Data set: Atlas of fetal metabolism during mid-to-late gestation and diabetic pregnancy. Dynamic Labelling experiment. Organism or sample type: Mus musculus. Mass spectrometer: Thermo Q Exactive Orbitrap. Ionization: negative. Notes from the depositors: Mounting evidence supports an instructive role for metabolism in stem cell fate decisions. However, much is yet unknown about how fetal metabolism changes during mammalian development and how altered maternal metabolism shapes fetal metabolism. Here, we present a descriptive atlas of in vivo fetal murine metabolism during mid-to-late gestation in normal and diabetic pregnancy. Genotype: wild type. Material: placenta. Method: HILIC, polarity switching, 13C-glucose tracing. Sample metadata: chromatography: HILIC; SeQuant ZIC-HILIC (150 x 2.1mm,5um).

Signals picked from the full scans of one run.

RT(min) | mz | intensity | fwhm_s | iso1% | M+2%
5.31 | 265.0430 | 7.6e4 | 24 | - | -
5.31 | 133.0125 | 5.1e4 | 40 | - | -
5.31 | 204.9117 | 4.9e4 | 27 | - | -
5.31 | 138.0213 | 4.6e4 | 14 | - | -
5.31 | 255.0872 | 3.5e4 | 24 | - | -
5.31 | 237.9308 | 3.3e4 | 24 | - | -
5.31 | 440.8582 | 3.2e4 | 20 | - | -
5.31 | 127.0384 | 2.8e4 | 45 | - | -
5.31 | 183.0396 | 2.1e4 | 17 | - | -
5.31 | 138.9398 | 2.0e4 | 30 | - | -
5.31 | 157.0101 | 2.0e4 | 24 | - | -
5.31 | 290.0280 | 2.0e4 | 20 | - | -
5.31 | 273.0274 | 2.0e4 | 14 | - | -
5.31 | 321.0098 | 1.9e4 | 20 | - | -
5.31 | 124.0500 | 1.9e4 | 74 | - | -
5.31 | 506.8294 | 1.8e4 | 17 | - | -
5.31 | 202.1181 | 1.5e4 | 27 | - | -
5.31 | 145.9819 | 1.3e4 | 20 | - | -
5.31 | 152.9789 | 1.2e4 | 21 | - | -
5.37 | 300.0074 | 1.8e5 | 17 | - | -
5.37 | 254.9320 | 1.2e5 | 14 | - | -
5.37 | 252.9340 | 1.1e5 | 14 | - | -
5.37 | 142.9156 | 6.8e4 | 14 | - | -
5.37 | 140.9176 | 6.3e4 | 14 | - | -
5.37 | 258.1810 | 6.3e4 | 24 | - | -
5.37 | 103.0021 | 6.1e4 | 37 | - | -
5.37 | 163.0231 | 5.7e4 | 33 | - | -
5.37 | 174.1119 | 4.6e4 | 30 | - | -
5.37 | 269.9606 | 4.0e4 | 14 | - | -
5.37 | 271.9585 | 3.8e4 | 14 | - | -
5.37 | 122.0342 | 1.6e4 | 50 | - | -
5.37 | 82.0395 | 1.2e4 | 30 | - | -
5.37 | 383.2394 | 1.2e4 | 17 | - | -
5.37 | 131.0347 | 1.1e4 | 20 | - | -
5.42 | 150.0404 | 1.3e5 | 20 | - | -
5.42 | 242.0397 | 4.6e4 | 13 | - | -
5.42 | 143.0445 | 3.3e4 | 27 | - | -
5.42 | 172.0225 | 2.0e4 | 13 | - | -
5.42 | 295.1018 | 1.2e4 | 14 | - | -
5.42 | 115.0496 | 9.9e3 | 34 | - | -
5.48 | 128.0700 | 1.2e5 | 27 | - | -
5.48 | 246.8966 | 6.5e4 | 13 | - | -
5.48 | 138.8737 | 5.8e4 | 13 | - | -
5.48 | 180.9246 | 4.6e4 | 13 | - | -
5.48 | 277.0851 | 4.5e4 | 30 | - | -
5.48 | 391.1524 | 2.4e4 | 13 | - | -
5.48 | 139.0318 | 1.4e4 | 17 | - | -
5.48 | 97.0392 | 1.1e4 | 24 | - | -
5.53 | 189.0018 | 1.2e5 | 26 | - | -
5.53 | 348.0852 | 1.0e5 | 16 | - | -
5.53 | 163.0384 | 9.5e4 | 16 | - | -
5.53 | 224.0114 | 6.1e4 | 26 | - | -
5.53 | 214.1070 | 4.8e4 | 37 | - | -
5.53 | 119.0486 | 4.1e4 | 13 | - | -
5.53 | 286.1872 | 3.0e4 | 27 | - | -
5.53 | 141.9787 | 3.0e4 | 13 | - | -
5.53 | 306.0750 | 2.7e4 | 74 | - | -
5.53 | 164.0562 | 1.9e4 | 16 | - | -
5.53 | 165.0755 | 1.4e4 | 13 | - | -
5.59 | 164.0370 | 9.6e4 | 16 | - | -
5.59 | 269.0534 | 5.9e4 | 16 | - | -
5.59 | 194.0667 | 5.3e4 | 23 | - | -
5.59 | 233.0763 | 3.9e4 | 19 | - | -
5.59 | 378.1029 | 2.9e4 | 36 | - | -
5.59 | 268.1040 | 2.8e4 | 19 | - | -
5.59 | 132.9205 | 2.3e4 | 53 | - | -
5.59 | 355.1227 | 1.9e4 | 33 | - | -
5.64 | 174.0392 | 1.7e5 | 23 | - | -
5.64 | 187.1072 | 1.5e5 | 16 | - | -
5.64 | 167.0121 | 1.4e5 | 13 | - | -
5.64 | 154.0162 | 1.2e5 | 13 | - | -
5.64 | 245.1128 | 1.1e5 | 23 | - | -
5.64 | 232.9232 | 1.1e5 | 16 | - | -
5.64 | 226.9756 | 9.5e4 | 16 | - | -
5.64 | 267.0721 | 8.6e4 | 26 | - | -
5.64 | 357.0296 | 6.7e4 | 9 | - | -
5.64 | 124.9864 | 6.3e4 | 44 | - | -
5.64 | 136.8900 | 5.8e4 | 19 | - | -
5.64 | 211.0821 | 4.9e4 | 13 | - | -
5.64 | 166.0118 | 3.8e4 | 20 | - | -
5.64 | 152.9942 | 3.7e4 | 29 | - | -
5.64 | 304.0144 | 2.7e4 | 16 | - | -
5.64 | 136.8615 | 2.1e4 | 19 | - | -
5.64 | 304.0325 | 2.0e4 | 13 | - | -
5.64 | 199.1324 | 1.3e4 | 77 | - | -
5.64 | 198.0764 | 1.1e4 | 33 | - | -
5.69 | 192.9870 | 1.7e5 | 19 | - | -
5.69 | 272.7938 | 1.0e5 | 13 | - | -
5.69 | 208.8438 | 9.8e4 | 16 | - | -
5.69 | 98.9652 | 9.0e4 | 16 | - | -
5.69 | 191.0545 | 8.5e4 | 13 | - | -
5.69 | 326.7579 | 8.0e4 | 13 | - | -
5.69 | 132.8662 | 7.7e4 | 23 | - | -
5.69 | 294.0863 | 7.5e4 | 10 | - | -
5.69 | 268.9589 | 7.5e4 | 19 | - | -
5.69 | 212.8379 | 7.4e4 | 16 | - | -
5.69 | 154.8790 | 7.3e4 | 16 | - | -
5.69 | 303.0569 | 6.7e4 | 13 | - | -
5.69 | 359.0462 | 6.0e4 | 13 | - | -
5.69 | 194.9841 | 6.0e4 | 16 | - | -
5.69 | 74.9604 | 5.9e4 | 23 | - | -
5.69 | 159.0758 | 5.6e4 | 16 | - | -
5.69 | 161.0438 | 5.4e4 | 35 | - | -
5.69 | 72.9916 | 5.0e4 | 41 | - | -
5.69 | 144.0286 | 4.3e4 | 23 | - | -
5.69 | 131.0331 | 4.3e4 | 23 | - | -
5.69 | 207.0494 | 4.3e4 | 10 | - | -
5.69 | 114.0181 | 4.2e4 | 77 | - | -
5.69 | 421.9282 | 4.2e4 | 16 | - | -
5.69 | 286.9106 | 4.2e4 | 19 | - | -
5.69 | 232.0924 | 3.6e4 | 53 | - | -
5.69 | 188.0337 | 3.2e4 | 19 | - | -
5.69 | 197.0917 | 3.1e4 | 23 | - | -
5.69 | 419.9312 | 3.1e4 | 16 | - | -
5.69 | 258.0734 | 2.9e4 | 19 | - | -
5.69 | 108.9004 | 2.7e4 | 13 | - | -
5.69 | 76.9574 | 2.6e4 | 19 | - | -
5.69 | 423.9251 | 2.5e4 | 16 | - | -
5.69 | 215.0544 | 2.5e4 | 41 | - | -
5.69 | 90.0262 | 2.4e4 | 26 | - | -
5.69 | 363.9697 | 2.3e4 | 16 | - | -
5.69 | 135.8931 | 2.2e4 | 19 | - | -
5.69 | 114.0584 | 2.1e4 | 13 | - | -
5.69 | 306.0114 | 2.1e4 | 16 | - | -
5.69 | 298.0224 | 2.1e4 | 16 | - | -
5.69 | 220.9915 | 2.0e4 | 20 | - | -
5.69 | 126.9033 | 1.9e4 | 71 | - | -
5.69 | 188.0912 | 1.7e4 | 25 | - | -
5.69 | 229.0703 | 1.6e4 | 71 | - | -
5.69 | 139.0496 | 1.3e4 | 36 | - | -
5.75 | 208.9331 | 1.8e5 | 19 | - | -
5.75 | 318.0594 | 1.5e5 | 13 | - | -
5.75 | 112.9864 | 1.3e5 | 35 | - | -
5.75 | 198.9528 | 1.2e5 | 16 | - | -
5.75 | 187.0362 | 1.2e5 | 13 | - | -
5.75 | 258.9197 | 1.1e5 | 13 | - | -
5.75 | 130.0210 | 9.4e4 | 38 | - | -
5.75 | 276.9302 | 8.6e4 | 13 | - | -
5.75 | 303.0004 | 8.4e4 | 13 | - | -
5.75 | 312.9069 | 8.4e4 | 16 | - | -
5.75 | 131.0446 | 8.1e4 | 16 | - | -
5.75 | 191.0658 | 7.7e4 | 16 | - | -
5.75 | 417.1778 | 7.5e4 | 19 | - | -
5.75 | 330.9173 | 6.7e4 | 13 | - | -
5.75 | 210.9301 | 6.6e4 | 19 | - | -
5.75 | 161.0074 | 5.2e4 | 19 | - | -
5.75 | 307.0657 | 4.9e4 | 13 | - | -
5.75 | 332.1236 | 4.7e4 | 19 | - | -
5.75 | 284.7735 | 3.0e4 | 13 | - | -
5.75 | 419.1747 | 2.5e4 | 13 | - | -
5.75 | 215.1022 | 1.7e4 | 19 | - | -
5.75 | 157.0602 | 1.6e4 | 13 | - | -
5.80 | 267.0240 | 5.7e4 | 13 | - | -
5.80 | 284.1239 | 1.7e4 | 26 | - | -
5.86 | 122.9659 | 1.5e5 | 16 | - | -
5.86 | 140.9765 | 9.1e4 | 19 | - | -
5.86 | 470.2227 | 1.5e4 | 26 | - | -
5.91 | 195.0733 | 1.1e5 | 13 | - | -
5.91 | 331.0007 | 8.8e4 | 9 | - | -
5.91 | 144.0649 | 7.6e4 | 25 | - | -
5.91 | 383.1124 | 5.2e4 | 19 | - | -
5.91 | 138.0180 | 5.1e4 | 167 | - | -
5.91 | 357.1397 | 4.2e4 | 22 | - | -
5.91 | 258.0277 | 4.0e4 | 28 | - | -
5.91 | 166.0601 | 2.9e4 | 16 | - | -
5.96 | 131.0809 | 1.2e5 | 12 | - | -
5.96 | 265.0292 | 9.4e4 | 21 | - | -
5.96 | 347.1080 | 8.9e4 | 12 | - | -
5.96 | 343.1129 | 6.7e4 | 16 | - | -
5.96 | 224.9980 | 6.0e4 | 18 | - | -
5.96 | 290.0667 | 5.6e4 | 18 | - | -
5.96 | 808.1154 | 5.0e4 | 28 | - | -
5.96 | 349.0498 | 4.2e4 | 12 | - | -
5.96 | 202.0818 | 4.0e4 | 13 | - | -
5.96 | 185.0108 | 3.7e4 | 19 | - | -
5.96 | 132.0650 | 3.2e4 | 28 | - | -
5.96 | 227.1021 | 3.2e4 | 62 | - | -
5.96 | 320.0905 | 3.0e4 | 19 | - | -
5.96 | 390.1863 | 2.6e4 | 12 | - | -
5.96 | 347.0724 | 2.4e4 | 13 | - | -
6.01 | 190.0341 | 1.6e5 | 66 | - | -
6.01 | 242.0325 | 1.6e5 | 16 | - | -
6.01 | 280.1025 | 9.0e4 | 16 | - | -
6.01 | 347.0238 | 8.8e4 | 16 | - | -
6.01 | 206.0290 | 7.8e4 | 25 | - | -
6.01 | 218.0768 | 5.6e4 | 18 | - | -
6.01 | 161.0552 | 4.9e4 | 15 | - | -
6.01 | 259.1034 | 4.8e4 | 18 | - | -
6.01 | 158.1241 | 4.3e4 | 15 | - | -
6.01 | 88.0024 | 4.2e4 | 52 | - | -
6.01 | 145.0500 | 3.6e4 | 45 | - | -
6.06 | 179.0673 | 7.8e4 | 15 | - | -
6.06 | 201.1229 | 7.3e4 | 12 | - | -
6.06 | 384.1622 | 4.9e4 | 12 | - | -
6.06 | 198.9990 | 4.8e4 | 22 | - | -
6.06 | 386.1415 | 3.9e4 | 15 | - | -
6.06 | 404.0550 | 3.7e4 | 22 | - | -
6.06 | 166.9735 | 2.0e4 | 12 | - | -
6.06 | 117.0541 | 1.9e4 | 87 | - | -
6.06 | 121.0391 | 1.7e4 | 74 | - | -
